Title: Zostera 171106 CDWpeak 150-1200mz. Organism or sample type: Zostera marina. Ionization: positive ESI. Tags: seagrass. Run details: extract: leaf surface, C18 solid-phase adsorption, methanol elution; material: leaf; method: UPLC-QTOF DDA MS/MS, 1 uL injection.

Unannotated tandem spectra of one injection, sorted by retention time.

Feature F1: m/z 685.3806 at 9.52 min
mz,intensity
207.038,872
224.095,298
265.245,287
281.095,255
283.263,627
312.297,245
323.180,266
341.014,999
344.027,276
348.205,223
381.882,223
382.337,308
405.225,287
410.347,266
413.289,287
423.261,340
430.362,372
432.328,425
433.273,351
502.379,308
523.670,234
528.371,266
529.351,298
543.409,266
552.512,266
555.371,351
610.986,266
647.579,308

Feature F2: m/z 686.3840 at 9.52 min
mz,intensity
196.133,672
197.034,654
203.067,436
207.032,545
222.087,999
229.115,436
243.209,472
265.139,926
269.003,436
283.259,545
293.206,654
312.113,472
323.171,708
364.762,508
369.298,890
375.866,654
379.307,436
420.343,654
423.321,581
435.300,708
443.440,690
536.372,508
537.509,817
567.353,508
600.170,436
606.504,599
640.533,745
670.467,636

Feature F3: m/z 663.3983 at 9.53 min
mz,intensity
283.273,69
309.276,65
311.304,41
439.208,195
495.272,999
496.268,288
496.292,46
551.331,420
552.327,126
552.365,68

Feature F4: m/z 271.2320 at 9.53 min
mz,intensity
158.152,638
158.159,308
159.143,476
159.152,999
160.146,147
177.126,372
188.031,248
195.100,155
206.879,186
209.040,178
211.137,209
230.246,163
231.020,209
231.182,279
232.050,178
233.121,256
255.196,186

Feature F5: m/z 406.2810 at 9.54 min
mz,intensity
204.188,41
234.077,41
266.144,46
327.152,48
360.324,999
361.315,111
362.316,59
364.263,51
366.316,46
367.278,70

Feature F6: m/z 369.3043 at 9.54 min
mz,intensity
161.129,49
161.141,16
163.150,12
175.149,34
176.141,18
176.150,32
189.163,17
203.180,41
204.188,23
205.190,12
220.218,14
229.192,21
229.202,20
233.231,22
234.231,16
243.219,15
244.220,34
257.230,23
267.995,23
273.265,57
283.257,17
287.280,38
298.177,14
309.287,29
324.327,17
329.202,14
355.085,33
369.302,999

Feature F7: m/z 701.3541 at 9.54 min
mz,intensity
181.085,64
219.881,90
277.165,70
281.252,90
283.270,70
305.242,81
309.282,110
335.117,75
359.415,87
462.410,93
475.343,188
495.268,999
497.876,67
500.410,72
516.788,84
517.555,101
551.328,689
551.526,64
574.514,151
588.519,107
595.251,75
607.391,235
615.581,98
644.104,104
661.243,116
661.538,75
668.580,90
668.617,136

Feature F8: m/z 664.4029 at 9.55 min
mz,intensity
283.259,72
283.275,67
309.278,65
439.188,66
439.210,179
447.283,41
495.253,395
495.271,999
496.276,340
497.270,56
551.327,365
552.328,164
607.390,42
608.398,50

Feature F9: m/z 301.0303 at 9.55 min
mz,intensity
179.998,595
184.128,467
185.111,382
212.238,872
215.140,659
217.987,446
220.011,531
245.118,446
259.062,765
259.261,595
260.183,382
261.026,531
261.148,807
261.200,510
265.186,999
273.140,489
283.108,531
283.183,595
285.264,850

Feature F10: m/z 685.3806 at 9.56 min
mz,intensity
195.103,294
211.205,309
248.134,294
252.081,382
269.254,294
283.267,353
285.130,500
309.270,309
336.221,353
341.015,749
342.011,382
379.157,426
383.311,999
383.333,309
384.342,485
400.990,309
405.296,309
411.310,367
411.349,646
494.312,309
511.334,544
520.273,353
531.457,485
585.451,367
599.502,338
629.467,617
640.521,309
647.415,338

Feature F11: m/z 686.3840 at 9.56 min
mz,intensity
169.048,592
195.070,611
227.194,740
251.258,425
259.134,388
269.005,388
291.133,370
308.176,536
325.758,462
339.339,629
358.077,444
394.213,370
406.324,444
447.279,462
449.364,555
455.859,462
466.153,647
491.199,370
496.422,370
521.461,462
530.906,481
554.549,481
571.462,407
577.523,555
589.376,481
600.322,999
670.616,462
673.902,684

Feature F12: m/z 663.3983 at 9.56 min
mz,intensity
283.268,57
309.287,51
439.208,210
495.267,999
496.274,395
551.327,345
551.351,46
552.323,56
552.346,49
607.384,63
607.427,50

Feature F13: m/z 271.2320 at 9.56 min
mz,intensity
151.150,161
155.046,339
158.153,999
160.154,205
172.172,339
183.079,571
189.980,767
229.025,178
230.256,161
231.255,294
232.184,161
253.157,178
253.248,268
254.246,285
254.261,294
256.275,214

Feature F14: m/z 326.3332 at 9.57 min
mz,intensity
186.231,64
215.890,114
215.905,114
217.882,104
243.885,999
244.886,137
245.875,86
245.891,128
284.296,66

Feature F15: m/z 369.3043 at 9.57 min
mz,intensity
151.141,11
161.126,32
161.140,48
165.166,42
175.159,17
176.154,17
177.164,17
189.158,17
207.217,11
233.236,24
237.225,12
247.245,17
247.308,14
253.185,12
255.175,11
256.230,11
257.228,28
259.245,11
275.068,22
279.109,11
283.265,22
287.271,19
293.158,15
324.338,11
328.077,11
354.275,13
356.081,16
369.301,999

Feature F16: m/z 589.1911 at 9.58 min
mz,intensity
192.906,248
231.751,518
235.127,526
281.297,255
282.278,263
282.318,278
310.308,579
411.888,263
439.208,353
463.311,364
485.247,586
495.247,264
495.265,352
495.295,548
513.238,495
513.256,255
529.220,999
531.938,376
532.462,331
545.259,707
551.337,556
581.765,353

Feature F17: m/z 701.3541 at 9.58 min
mz,intensity
181.088,102
197.152,61
220.126,63
343.194,71
358.221,63
365.341,73
366.340,61
381.797,90
408.032,88
431.973,68
439.198,100
439.245,75
447.299,124
450.338,80
450.372,78
475.345,73
477.525,122
486.359,63
495.251,92
495.274,460
496.252,61
523.470,83
551.335,999
551.394,61
551.543,102
559.443,61
593.364,68
607.391,63

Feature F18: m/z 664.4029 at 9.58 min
mz,intensity
283.265,78
309.285,64
383.143,65
439.208,242
440.206,55
495.269,999
496.278,288
497.279,76
551.325,262
551.345,138
552.325,80
552.352,46
607.389,74

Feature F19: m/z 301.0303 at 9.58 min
mz,intensity
155.082,599
164.111,514
179.139,999
183.109,514
205.080,514
210.201,542
220.160,514
225.159,514
231.088,628
233.047,514
245.756,628
258.066,599
258.919,771
259.178,971
260.983,542
263.235,542
283.155,542
286.084,542
287.194,913
296.365,799

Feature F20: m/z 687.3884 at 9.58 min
mz,intensity
161.096,434
184.891,396
185.090,434
188.842,528
193.084,415
202.051,453
223.137,434
279.231,735
298.246,434
311.310,999
333.192,471
337.173,735
343.035,509
405.295,716
427.292,415
432.278,453
435.683,679
449.299,528
466.342,754
498.386,509
534.238,490
543.435,434
558.436,453
559.484,415
560.463,716
601.409,471
646.345,453
670.666,453

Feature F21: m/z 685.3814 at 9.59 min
mz,intensity
153.049,298
243.106,363
253.237,246
256.104,999
283.082,286
309.197,246
324.168,337
341.022,701
342.022,714
342.317,415
355.078,298
355.091,364
357.156,246
357.238,260
379.156,260
393.072,260
409.328,286
418.305,337
431.321,324
433.224,260
434.282,273
445.354,324
482.315,286
503.377,441
559.440,273
589.127,311
608.387,324
673.258,376

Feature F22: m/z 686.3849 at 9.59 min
mz,intensity
221.077,357
222.081,339
225.069,410
234.927,393
252.238,428
255.213,357
278.328,571
295.218,375
304.206,393
334.173,428
356.205,999
383.783,714
385.218,393
401.025,571
401.968,375
402.277,375
430.368,357
433.285,357
492.215,500
532.415,446
566.386,375
582.009,446
600.537,428
619.294,660
619.536,428
648.500,375
684.234,410
684.874,357

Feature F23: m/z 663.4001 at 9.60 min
mz,intensity
283.268,59
439.197,76
440.213,57
495.270,999
496.267,143
496.289,60
497.265,49
551.330,452
552.342,85

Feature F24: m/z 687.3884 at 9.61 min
mz,intensity
175.149,562
195.103,468
206.115,453
254.281,390
265.259,390
286.171,578
294.280,375
310.297,828
368.327,375
379.163,344
405.249,406
435.095,468
445.384,468
447.331,578
452.316,593
491.403,359
533.325,468
537.441,625
544.394,406
544.532,406
545.401,562
560.429,640
621.435,468
631.407,375
642.670,999
643.501,562
647.616,640
660.646,562

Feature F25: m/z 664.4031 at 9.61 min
mz,intensity
283.266,147
309.284,66
311.294,43
383.148,61
439.211,147
440.231,66
495.270,999
496.274,238
497.286,71
497.947,57
551.328,384
551.353,121
552.341,190
607.409,44

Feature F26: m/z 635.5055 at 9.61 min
mz,intensity
191.121,701
219.142,272
250.256,324
251.260,337
264.273,286
283.276,701
309.273,289
309.282,458
321.127,337
354.358,428
361.170,311
363.261,402
381.163,337
383.157,286
397.300,610
421.168,428
476.358,272
477.370,337
482.445,415
491.335,999
502.808,376
504.408,311
523.255,272
563.546,286
590.788,506
602.639,415
603.335,363
620.644,467

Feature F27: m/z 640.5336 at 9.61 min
mz,intensity
255.234,81
283.264,999
284.271,171
311.297,61

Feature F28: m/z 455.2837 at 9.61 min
mz,intensity
172.114,82
199.138,87
208.093,82
248.808,96
259.077,87
288.687,119
297.963,119
299.140,82
300.076,87
303.187,82
315.163,234
316.153,82
329.158,92
339.337,82
343.258,87
352.087,92
356.348,96
372.177,92
413.254,192
413.818,115
415.194,206
415.280,87
416.186,160
419.250,110
449.433,87
455.285,999

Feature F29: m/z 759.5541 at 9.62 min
mz,intensity
161.133,129
169.180,104
265.186,97
361.306,165
405.334,136
422.351,89
447.337,100
457.334,97
477.317,143
495.279,999
503.355,100
503.384,331
504.352,89
533.358,97
534.345,107
540.705,379
545.412,89
551.320,104
551.333,275
551.351,100
574.468,147
587.499,147
601.533,154
607.379,254
617.484,97
619.417,111
702.421,93
744.107,190

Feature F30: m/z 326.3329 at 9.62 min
mz,intensity
243.883,397
244.887,65
245.883,412
247.885,62
284.290,999
284.305,352
285.056,53
285.284,136
285.301,437

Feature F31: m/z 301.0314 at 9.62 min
mz,intensity
190.980,358
213.123,547
242.112,433
243.136,547
261.093,452
263.115,339
264.142,358
282.281,999

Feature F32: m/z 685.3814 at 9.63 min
mz,intensity
167.072,476
207.030,250
221.092,250
255.097,262
267.995,476
320.658,238
341.016,262
342.022,440
352.179,583
397.185,333
399.211,286
423.390,286
429.096,559
447.324,250
459.867,428
493.292,512
499.326,999
533.459,238
549.500,250
559.441,309
575.318,607
586.498,309
627.405,262
639.410,250
642.436,286
644.487,238
666.670,274
674.283,262

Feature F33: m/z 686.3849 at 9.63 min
mz,intensity
174.139,599
202.174,542
223.088,542
223.140,770
225.018,628
243.022,571
305.955,685
341.034,542
356.083,628
370.222,999
383.314,856
417.166,542
421.875,571
435.293,542
438.384,742
438.945,713
445.288,571
474.400,913
497.183,542
518.385,999
531.432,685
533.903,571
542.474,628
543.421,542
569.535,599
573.471,685
577.508,571
628.531,542

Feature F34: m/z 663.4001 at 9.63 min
mz,intensity
439.186,42
439.208,185
440.207,66
495.269,999
496.273,353
551.334,520
552.331,203
552.354,96
553.347,45
607.389,106
608.382,66

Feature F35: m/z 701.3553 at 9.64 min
mz,intensity
153.050,232
153.058,257
238.165,216
251.261,208
411.289,282
416.381,199
417.246,224
439.203,440
447.153,266
447.323,631
448.336,216
449.344,208
453.340,257
453.773,282
475.353,407
495.257,805
495.275,999
504.394,274
551.320,972
551.342,378
563.308,199
572.997,365
592.034,274
601.500,872
604.622,232
607.394,805
617.489,257
668.597,208

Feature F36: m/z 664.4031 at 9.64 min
mz,intensity
283.267,255
303.100,52
309.281,106
311.295,67
367.374,43
439.208,533
440.204,73
495.263,999
495.283,625
496.273,503
497.281,65
499.124,46
551.310,129
551.333,662
552.335,261
607.442,62

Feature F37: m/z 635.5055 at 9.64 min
mz,intensity
153.044,226
171.130,530
250.264,295
283.255,275
283.268,485
309.174,206
311.286,285
329.202,314
354.392,353
381.206,246
383.428,255
407.282,226
421.345,403
467.406,206
491.339,412
518.387,491
563.405,206
597.416,393
598.405,236
620.637,226
635.500,999

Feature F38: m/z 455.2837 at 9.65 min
mz,intensity
167.070,325
172.115,162
173.116,123
193.196,123
203.141,143
221.132,156
229.147,188
231.017,136
265.214,136
272.240,338
308.115,130
315.154,134
315.165,334
320.193,182
321.190,169
327.318,214
337.310,143
345.219,136
373.186,351
383.264,169
383.278,331
384.285,318
399.165,130
413.261,253
414.306,136
440.323,279
446.655,260
455.281,999

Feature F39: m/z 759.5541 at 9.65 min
mz,intensity
162.116,173
163.142,160
181.088,247
209.111,166
293.195,179
305.217,203
391.281,166
410.267,191
467.390,418
476.331,228
478.410,173
481.394,345
489.367,173
495.258,999
495.279,767
503.371,573
503.398,453
504.369,290
518.375,247
518.472,209
551.327,579
565.494,160
579.561,370
601.516,253
602.534,247
625.070,166
655.596,160
759.552,253

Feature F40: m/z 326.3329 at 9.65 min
mz,intensity
169.930,49
204.864,78
215.880,101
217.044,49
223.917,75
229.102,83
243.886,999
244.876,52
244.887,65
245.864,49
245.878,348
247.871,75
252.226,75
257.069,49
284.289,204
284.304,262
285.308,75
286.313,99
316.697,52
317.159,148
319.825,52
320.244,104

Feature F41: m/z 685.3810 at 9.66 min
mz,intensity
197.039,426
207.030,333
244.103,352
267.188,426
277.213,333
294.794,537
296.261,407
322.249,333
323.170,352
341.012,481
350.237,370
359.210,444
406.317,352
416.177,777
430.374,352
431.223,444
431.344,869
480.271,629
518.257,370
543.291,444
544.364,333
549.495,333
577.552,795
582.363,999
585.647,407
625.384,444
645.505,426
667.406,370

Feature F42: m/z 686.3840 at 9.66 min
mz,intensity
163.026,393
181.084,344
265.261,491
277.138,409
281.255,328
292.290,442
309.155,885
319.167,377
355.075,524
357.066,328
403.316,360
405.256,360
418.169,360
430.285,360
446.344,819
468.735,393
497.356,360
505.414,393
515.365,311
517.402,557
521.236,426
543.399,999
543.699,442
550.558,311
563.491,475
572.488,393
611.662,491
635.204,508

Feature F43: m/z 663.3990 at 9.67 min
mz,intensity
309.280,72
439.199,77
440.210,52
495.269,999
496.249,63
496.270,270
551.325,179
551.348,136
552.337,228
607.404,81

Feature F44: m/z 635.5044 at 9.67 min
mz,intensity
211.090,310
222.221,296
243.132,267
253.107,267
264.277,338
283.266,605
311.310,999
321.186,352
326.350,535
338.252,296
351.143,352
353.364,296
375.335,422
381.158,340
399.195,394
469.358,352
491.330,338
504.392,408
540.551,324
548.500,338
576.818,450
623.697,310
624.280,282
625.559,521
632.534,478

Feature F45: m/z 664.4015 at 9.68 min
mz,intensity
283.257,82
283.268,62
309.279,88
309.295,45
383.138,57
439.197,72
439.221,152
495.271,999
496.275,241
496.298,75
551.327,285
552.335,267
607.398,43

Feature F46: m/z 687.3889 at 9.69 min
mz,intensity
165.052,271
233.198,342
239.054,414
265.160,485
293.227,542
308.231,328
359.067,300
361.220,285
399.220,271
405.289,471
415.184,271
449.346,400
461.322,271
467.298,357
544.373,428
555.390,285
559.452,285
565.225,271
571.469,314
579.568,471
581.367,271
589.126,628
589.571,342
642.639,999
646.588,314
647.623,342
668.351,271
676.492,614

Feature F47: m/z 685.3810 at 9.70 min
mz,intensity
162.099,486
181.038,675
183.067,621
187.107,540
215.151,702
221.085,756
223.082,513
223.099,486
223.136,486
266.170,513
267.006,999
289.219,648
334.212,540
379.135,513
450.978,810
462.398,540
491.293,783
498.357,675
531.445,486
559.474,702
561.188,486
578.511,540
630.445,594
630.610,891
643.575,918
645.507,729
651.502,486
670.937,486

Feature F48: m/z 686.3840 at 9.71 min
mz,intensity
174.017,428
179.102,500
197.155,832
221.106,500
277.142,475
280.305,452
289.107,475
319.237,428
341.013,570
347.264,500
361.234,452
375.314,428
387.356,713
409.312,999
411.339,475
421.313,523
533.484,428
537.347,500
539.354,999
555.217,500
557.387,475
559.441,523
577.354,547
581.760,428
586.481,666
645.567,927
670.660,475
684.236,570

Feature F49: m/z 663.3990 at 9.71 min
mz,intensity
283.259,157
309.269,83
365.891,45
439.197,49
439.214,48
440.215,61
491.349,57
495.265,999
495.290,300
495.352,50
496.262,166
496.281,108
551.329,371
551.364,51
552.311,43
552.346,155
607.401,216
608.431,46

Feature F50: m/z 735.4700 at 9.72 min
mz,intensity
175.151,771
223.096,685
237.107,628
265.150,542
283.116,514
425.313,514
429.108,599
449.268,571
491.305,514
499.345,799
547.399,685
548.801,628
559.669,970
589.488,828
620.501,999
629.537,571
635.545,542
681.516,599

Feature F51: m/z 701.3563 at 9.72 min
mz,intensity
153.050,173
191.182,387
199.106,189
252.242,321
309.292,181
331.214,173
445.296,239
446.722,239
447.315,206
453.353,346
461.357,198
475.336,363
495.265,938
495.284,999
503.368,189
538.242,173
545.452,206
545.474,239
551.341,189
551.495,337
551.514,281
559.486,198
601.516,255
607.399,668
634.700,189
659.623,189
663.461,214
673.529,181
